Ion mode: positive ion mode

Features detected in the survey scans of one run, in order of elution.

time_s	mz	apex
944	494.488	2.0e1
944	639.680	1.9e1
944	654.622	1.8e1
944	539.214	1.6e1
945	449.277	3.7e1
945	546.504	3.0e1
945	518.480	1.9e1
945	521.489	1.5e1
945	102.096	1.5e1
945	286.909	1.3e1
945	606.609	5.4e1
945	548.522	3.6e1
945	182.198	1.8e1
946	608.623	5.1e1
946	536.526	5.0e1
946	610.623	4.2e1
946	540.549	3.7e1
946	574.548	3.0e1
946	453.789	2.0e1
946	663.661	1.9e1
946	494.821	1.7e1
946	314.286	5.2e1
946	541.218	4.5e1
946	526.538	3.3e1
946	646.636	3.2e1
946	635.637	3.1e1
946	644.616	2.4e1
946	337.286	2.0e1
946	497.149	1.5e1
946	657.630	1.4e1
947	593.596	3.9e1
947	630.599	3.6e1
947	356.197	3.1e1
947	542.565	2.5e1
947	576.560	5.0e1
947	186.986	4.2e1
947	529.260	4.0e1
947	245.889	3.7e1
947	339.347	2.7e1
947	509.291	2.5e1
947	102.128	2.0e1
947	138.982	1.8e1
948	522.509	4.4e1
948	650.660	3.7e1
948	581.602	3.6e1
948	525.531	2.3e1
948	927.262	1.5e1
948	618.598	5.2e1
948	636.647	4.6e1
948	596.615	4.5e1
948	660.648	3.3e1
948	475.253	2.4e1
948	142.989	2.0e1
948	645.616	1.9e1
948	715.192	1.9e1
948	543.205	1.9e1
948	716.726	1.4e1
949	275.170	5.7e1
949	648.650	4.8e1
949	522.514	3.6e1
949	623.638	2.9e1
949	688.684	2.2e1
949	614.572	2.2e1
949	583.622	1.6e1
949	533.493	1.6e1
949	510.508	3.5e1
949	652.683	3.4e1
949	667.695	1.8e1
949	718.733	1.3e1
950	568.586	5.7e1
950	594.601	5.5e1
950	590.572	5.1e1
950	662.663	4.8e1
950	664.687	3.8e1
950	597.620	2.7e1
950	284.917	2.6e1
950	607.594	2.4e1
950	633.633	2.3e1
950	511.516	2.0e1
950	549.533	1.9e1
950	105.958	1.6e1
950	712.686	1.1e1
950	610.633	3.5e1
950	553.558	3.2e1
950	676.676	2.5e1
950	560.519	2.5e1
950	539.546	2.3e1
950	668.612	1.9e1
950	447.263	1.2e1
951	620.627	5.3e1
951	524.527	4.3e1
951	165.995	1.9e1
951	171.153	1.3e1
951	578.572	5.8e1
951	572.543	2.1e1
952	554.572	5.1e1
952	646.643	3.7e1
952	621.624	2.8e1
952	581.590	2.6e1
952	674.662	2.5e1
